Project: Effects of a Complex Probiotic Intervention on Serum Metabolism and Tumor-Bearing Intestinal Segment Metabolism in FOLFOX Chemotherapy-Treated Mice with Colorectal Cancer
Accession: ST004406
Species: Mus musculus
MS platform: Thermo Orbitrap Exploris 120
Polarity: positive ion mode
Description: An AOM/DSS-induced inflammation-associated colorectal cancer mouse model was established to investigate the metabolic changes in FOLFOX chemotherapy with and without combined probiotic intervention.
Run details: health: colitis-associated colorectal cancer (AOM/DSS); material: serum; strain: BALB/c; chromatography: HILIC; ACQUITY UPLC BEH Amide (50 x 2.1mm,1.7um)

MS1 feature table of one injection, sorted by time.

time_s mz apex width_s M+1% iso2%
51 867.541 1.2e5 7 - -
51 239.149 9.9e4 17 - -
52 175.083 2.0e6 5 - -
52 197.065 1.7e6 5 - -
52 103.050 7.5e5 5 - -
52 213.039 4.3e5 5 - -
52 115.050 3.4e5 5 - -
52 202.217 1.8e5 7 - -
52 152.071 1.3e5 13 - -
52 227.994 1.1e5 9 - -
52 133.079 8.1e4 17 - -
53 100.076 2.3e5 37 - -
53 188.201 1.7e5 6 - -
53 132.987 1.4e5 8 - -
53 789.557 1.3e5 9 - -
53 184.003 1.2e5 16 - -
53 872.561 1.0e5 11 - -
53 107.967 9.8e4 5 - -
53 467.301 8.8e4 7 - -
53 141.102 8.7e4 15 - -
53 190.098 8.6e4 19 - -
53 121.966 8.5e4 5 - -
53 191.077 2.3e5 5 - -
53 246.170 1.7e5 3 - -
53 209.023 1.4e5 11 - -
53 600.468 1.1e5 23 - -
53 88.039 1.1e5 3 - -
53 738.590 8.7e4 6 - -
54 293.113 2.7e5 3 - -
54 751.569 2.5e5 15 - -
54 154.098 1.7e5 7 - -
54 311.184 1.2e5 5 - -
54 162.076 9.8e4 21 - -
54 122.060 7.1e4 8 - -
55 213.060 6.8e5 5 - -
55 229.033 3.1e5 5 - -
55 329.140 2.9e5 24 - -
55 758.640 2.4e5 7 - -
55 390.156 1.9e5 23 - -
55 829.680 1.8e5 15 - -
55 239.164 1.8e5 5 - -
55 531.270 1.7e5 15 - -
55 289.183 1.4e5 12 - -
55 845.531 1.3e5 8 - -
55 88.503 1.0e5 6 - -
55 775.441 1.0e5 4 - -
55 473.267 1.0e5 11 - -
55 921.592 9.1e4 13 - -
55 160.060 4.1e5 31 - -
55 130.065 3.7e5 31 - -
55 391.210 1.6e5 13 - -
55 292.158 1.2e5 17 - -
55 510.291 1.0e5 8 - -
55 74.099 9.3e4 19 - -
55 485.287 8.8e4 5 - -
55 741.529 8.0e4 11 - -
55 492.281 8.0e4 5 - -
55 923.506 7.9e4 11 - -
56 145.076 1.2e6 5 - -
56 289.064 9.4e5 13 17 -
56 137.046 7.4e5 5 - -
56 441.049 5.1e5 7 - -
56 258.984 3.2e5 6 - -
56 274.958 2.7e5 5 - -
56 472.997 2.1e5 5 - -
56 213.077 2.0e5 24 - -
56 143.082 1.8e5 7 - -
56 300.253 1.8e5 5 - -
56 175.050 1.4e5 27 - -
56 279.232 1.2e5 10 - -
56 243.010 1.2e5 5 - -
56 802.629 1.1e5 15 - -
56 794.623 1.1e5 5 - -
56 322.119 1.1e5 18 - -
56 763.541 7.5e4 4 - -
56 222.058 1.6e6 7 11 -
56 130.159 9.2e5 5 - -
56 457.023 8.1e5 7 14 -
56 220.108 4.3e5 43 - -
56 903.580 3.0e5 32 - -
56 204.048 2.2e5 7 - -
56 851.639 2.0e5 17 44 -
56 103.039 1.9e5 27 - -
56 907.529 1.5e5 21 - -
56 347.150 1.4e5 7 - -
56 407.184 1.4e5 15 - -
56 547.245 1.1e5 7 - -
56 846.539 1.0e5 5 - -
56 206.093 9.5e4 15 - -
56 214.061 9.2e4 15 - -
56 905.593 8.7e4 13 - -
56 603.535 8.3e4 13 - -
56 361.129 8.3e4 11 - -
56 830.683 7.8e4 6 - -
57 650.440 2.4e5 18 41 -
57 309.095 2.0e5 3 - -
57 386.161 1.3e5 17 - -
57 856.583 1.2e5 5 - -
57 325.069 1.1e5 4 - -
57 596.416 1.0e5 11 - -
